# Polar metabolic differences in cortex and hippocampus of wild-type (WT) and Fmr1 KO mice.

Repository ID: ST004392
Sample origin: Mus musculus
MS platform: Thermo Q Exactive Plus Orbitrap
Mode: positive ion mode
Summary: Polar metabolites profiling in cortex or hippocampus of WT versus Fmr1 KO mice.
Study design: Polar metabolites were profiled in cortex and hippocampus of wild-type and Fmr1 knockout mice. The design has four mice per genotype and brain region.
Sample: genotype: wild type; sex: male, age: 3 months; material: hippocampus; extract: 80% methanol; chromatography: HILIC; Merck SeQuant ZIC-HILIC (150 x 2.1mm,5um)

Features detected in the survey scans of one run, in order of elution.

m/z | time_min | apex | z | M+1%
621.303 | 1.74 | 6.2e5 | 1 | 32
601.334 | 1.74 | 5.5e5 | 1 | 34
526.293 | 1.74 | 4.7e5 | 1 | 36
267.195 | 1.74 | 3.8e5 | - | -
400.342 | 1.74 | 3.6e5 | - | -
263.200 | 1.74 | 3.6e5 | - | -
269.211 | 1.74 | 3.4e5 | - | -
782.646 | 1.74 | 2.8e5 | - | -
392.227 | 1.74 | 2.6e5 | - | -
254.248 | 1.74 | 2.4e5 | - | -
746.569 | 1.74 | 2.3e5 | - | -
255.195 | 1.74 | 2.1e5 | - | -
480.308 | 1.74 | 1.7e5 | - | -
225.185 | 1.74 | 1.7e5 | - | -
526.314 | 1.76 | 4.7e5 | 1 | 36
555.292 | 1.76 | 4.6e5 | - | -
482.324 | 1.76 | 4.4e5 | - | -
318.191 | 1.76 | 3.7e5 | - | -
454.292 | 1.76 | 3.3e5 | - | -
524.298 | 1.76 | 3.0e5 | - | -
311.185 | 1.76 | 3.0e5 | - | -
520.338 | 1.76 | 2.9e5 | - | -
573.304 | 1.76 | 2.1e5 | - | -
452.221 | 1.76 | 2.1e5 | - | -
249.185 | 1.76 | 1.9e5 | - | -
242.211 | 1.76 | 1.7e5 | - | -
81.618 | 1.79 | 8.9e5 | - | -
244.227 | 1.79 | 8.6e5 | - | -
332.279 | 1.79 | 8.5e5 | 1 | 21
99.081 | 1.79 | 7.9e5 | - | -
214.216 | 1.79 | 7.7e5 | - | -
320.206 | 1.79 | 7.2e5 | - | -
494.324 | 1.79 | 6.2e5 | 1 | 34
155.047 | 1.79 | 6.0e5 | - | -
272.222 | 1.79 | 5.5e5 | - | -
256.227 | 1.79 | 5.0e5 | - | -
810.680 | 1.79 | 5.0e5 | - | -
764.606 | 1.79 | 4.2e5 | - | -
468.308 | 1.79 | 4.2e5 | - | -
335.254 | 1.79 | 4.1e5 | - | -
309.228 | 1.79 | 3.9e5 | - | -
233.153 | 1.79 | 3.7e5 | - | -
81.730 | 1.79 | 3.5e5 | - | -
197.154 | 1.79 | 3.2e5 | - | -
302.196 | 1.79 | 3.0e5 | - | -
334.186 | 1.79 | 3.0e5 | - | -
127.016 | 1.79 | 2.8e5 | - | -
800.659 | 1.79 | 2.7e5 | - | -
426.357 | 1.79 | 2.5e5 | - | -
364.233 | 1.79 | 2.3e5 | - | -
157.122 | 1.79 | 2.2e5 | - | -
581.308 | 1.79 | 2.2e5 | - | -
828.690 | 1.79 | 1.9e5 | - | -
276.180 | 1.79 | 1.8e5 | - | -
86.060 | 1.79 | 1.7e5 | - | -
322.186 | 1.79 | 1.6e5 | - | -
258.170 | 1.79 | 1.5e5 | - | -
317.211 | 1.81 | 1.0e6 | 1 | 26
123.117 | 1.81 | 9.3e5 | - | -
118.065 | 1.81 | 8.1e5 | - | -
127.075 | 1.81 | 7.1e5 | - | -
167.107 | 1.81 | 6.9e5 | - | -
274.165 | 1.81 | 6.6e5 | - | -
135.117 | 1.81 | 5.4e5 | - | -
151.112 | 1.81 | 5.4e5 | - | -
299.200 | 1.81 | 4.2e5 | - | -
223.169 | 1.81 | 4.1e5 | - | -
253.180 | 1.81 | 3.8e5 | - | -
191.143 | 1.81 | 3.2e5 | - | -
175.148 | 1.81 | 3.1e5 | - | -
247.133 | 1.81 | 3.1e5 | - | -
332.207 | 1.81 | 3.1e5 | - | -
325.201 | 1.81 | 2.8e5 | - | -
221.117 | 1.81 | 2.8e5 | - | -
309.206 | 1.81 | 2.6e5 | - | -
125.000 | 1.81 | 2.5e5 | - | -
251.200 | 1.81 | 2.5e5 | - | -
281.174 | 1.81 | 2.3e5 | - | -
167.070 | 1.81 | 2.3e5 | - | -
269.138 | 1.81 | 2.3e5 | - | -
376.234 | 1.81 | 2.3e5 | - | -
812.695 | 1.81 | 2.3e5 | - | -
211.169 | 1.81 | 2.2e5 | - | -
702.542 | 1.81 | 2.2e5 | - | -
297.169 | 1.81 | 2.0e5 | - | -
143.107 | 1.81 | 1.9e5 | - | -
814.631 | 1.81 | 1.9e5 | - | -
334.113 | 1.81 | 1.8e5 | - | -
346.222 | 1.81 | 1.8e5 | - | -
300.217 | 1.81 | 1.8e5 | - | -
380.228 | 1.81 | 1.7e5 | - | -
119.086 | 1.83 | 8.4e5 | - | -
193.122 | 1.83 | 5.4e5 | - | -
158.154 | 1.83 | 4.3e5 | - | -
193.159 | 1.83 | 3.4e5 | - | -
703.574 | 1.83 | 3.4e5 | 1 | 48
237.185 | 1.83 | 3.0e5 | - | -
219.123 | 1.83 | 2.5e5 | - | -
127.112 | 1.83 | 2.4e5 | - | -
352.247 | 1.83 | 2.3e5 | - | -
83.086 | 1.83 | 2.2e5 | - | -
241.180 | 1.83 | 2.1e5 | - | -
290.196 | 1.83 | 2.0e5 | - | -
311.221 | 1.83 | 1.9e5 | - | -
438.298 | 1.83 | 1.7e5 | - | -
770.561 | 1.83 | 1.7e5 | - | -
334.222 | 1.83 | 1.7e5 | - | -
163.112 | 1.86 | 9.7e5 | - | -
179.107 | 1.86 | 9.6e5 | - | -
125.096 | 1.86 | 7.9e5 | - | -
211.133 | 1.86 | 7.7e5 | - | -
271.154 | 1.86 | 7.6e5 | - | -
372.309 | 1.86 | 7.6e5 | - | -
228.196 | 1.86 | 6.7e5 | - | -
125.060 | 1.86 | 6.2e5 | - | -
209.153 | 1.86 | 6.0e5 | - | -
331.204 | 1.86 | 5.3e5 | - | -
149.132 | 1.86 | 4.9e5 | - | -
746.605 | 1.86 | 4.8e5 | 1 | 67
151.148 | 1.86 | 4.8e5 | - | -
239.164 | 1.86 | 4.8e5 | - | -
237.148 | 1.86 | 4.7e5 | - | -
225.148 | 1.86 | 4.6e5 | - | -
147.117 | 1.86 | 4.6e5 | - | -
149.060 | 1.86 | 4.5e5 | - | -
179.143 | 1.86 | 4.4e5 | - | -
295.190 | 1.86 | 4.4e5 | - | -
267.159 | 1.86 | 4.2e5 | - | -
269.174 | 1.86 | 4.2e5 | - | -
165.127 | 1.86 | 4.2e5 | - | -
221.153 | 1.86 | 4.1e5 | - | -
169.122 | 1.86 | 4.0e5 | - | -
85.065 | 1.86 | 3.9e5 | - | -
161.132 | 1.86 | 3.9e5 | - | -
253.143 | 1.86 | 3.4e5 | - | -
265.143 | 1.86 | 3.4e5 | - | -
235.169 | 1.86 | 3.2e5 | - | -
159.117 | 1.86 | 3.2e5 | - | -
239.128 | 1.86 | 3.1e5 | - | -
107.049 | 1.86 | 2.9e5 | - | -
254.211 | 1.86 | 2.9e5 | - | -
315.180 | 1.86 | 2.8e5 | - | -
301.164 | 1.86 | 2.7e5 | - | -
272.131 | 1.86 | 2.6e5 | - | -
279.093 | 1.86 | 2.6e5 | - | -
283.190 | 1.86 | 2.5e5 | - | -
257.138 | 1.86 | 2.2e5 | - | -
95.050 | 1.86 | 2.2e5 | - | -
217.107 | 1.86 | 2.1e5 | - | -
260.131 | 1.86 | 1.7e5 | - | -
189.127 | 1.86 | 1.6e5 | - | -
526.333 | 1.86 | 1.6e5 | - | -
351.216 | 1.86 | 1.4e5 | - | -
101.060 | 1.88 | 1.1e6 | - | -
408.162 | 1.88 | 1.1e6 | 1 | 19
139.075 | 1.88 | 8.7e5 | - | -
107.086 | 1.88 | 7.7e5 | - | -
205.122 | 1.88 | 6.7e5 | - | -
165.091 | 1.88 | 6.6e5 | - | -
135.080 | 1.88 | 5.9e5 | - | -
177.127 | 1.88 | 5.6e5 | - | -
251.164 | 1.88 | 5.2e5 | - | -
370.295 | 1.88 | 5.1e5 | - | -
105.070 | 1.88 | 5.0e5 | - | -
197.117 | 1.88 | 4.9e5 | - | -
157.086 | 1.88 | 4.8e5 | - | -
292.175 | 1.88 | 4.6e5 | - | -
215.128 | 1.88 | 4.5e5 | - | -
207.138 | 1.88 | 4.4e5 | - | -
285.169 | 1.88 | 4.2e5 | - | -
185.117 | 1.88 | 4.1e5 | - | -
153.127 | 1.88 | 3.6e5 | - | -
213.148 | 1.88 | 3.6e5 | - | -
104.107 | 1.88 | 3.6e5 | - | -
183.138 | 1.88 | 3.6e5 | - | -
137.132 | 1.88 | 3.5e5 | - | -
260.149 | 1.88 | 3.4e5 | - | -
229.143 | 1.88 | 3.3e5 | - | -
195.102 | 1.88 | 3.0e5 | - | -
241.143 | 1.88 | 3.0e5 | - | -
167.143 | 1.88 | 2.9e5 | - | -
235.133 | 1.88 | 2.7e5 | - | -
334.295 | 1.88 | 2.7e5 | - | -
219.138 | 1.88 | 2.6e5 | - | -
81.289 | 1.88 | 2.5e5 | - | -
289.164 | 1.88 | 2.4e5 | - | -
348.201 | 1.88 | 2.4e5 | - | -
163.075 | 1.88 | 2.3e5 | - | -
317.189 | 1.88 | 2.2e5 | - | -
161.096 | 1.88 | 2.2e5 | - | -
175.112 | 1.88 | 2.0e5 | - | -
382.243 | 1.88 | 2.0e5 | - | -
203.143 | 1.88 | 1.9e5 | - | -
720.589 | 1.88 | 1.9e5 | - | -
350.217 | 1.88 | 1.8e5 | - | -
207.123 | 1.88 | 1.7e5 | - | -
294.191 | 1.88 | 1.6e5 | - | -
84.733 | 1.88 | 1.5e5 | - | -
109.065 | 1.91 | 8.7e5 | - | -
153.091 | 1.91 | 8.5e5 | - | -
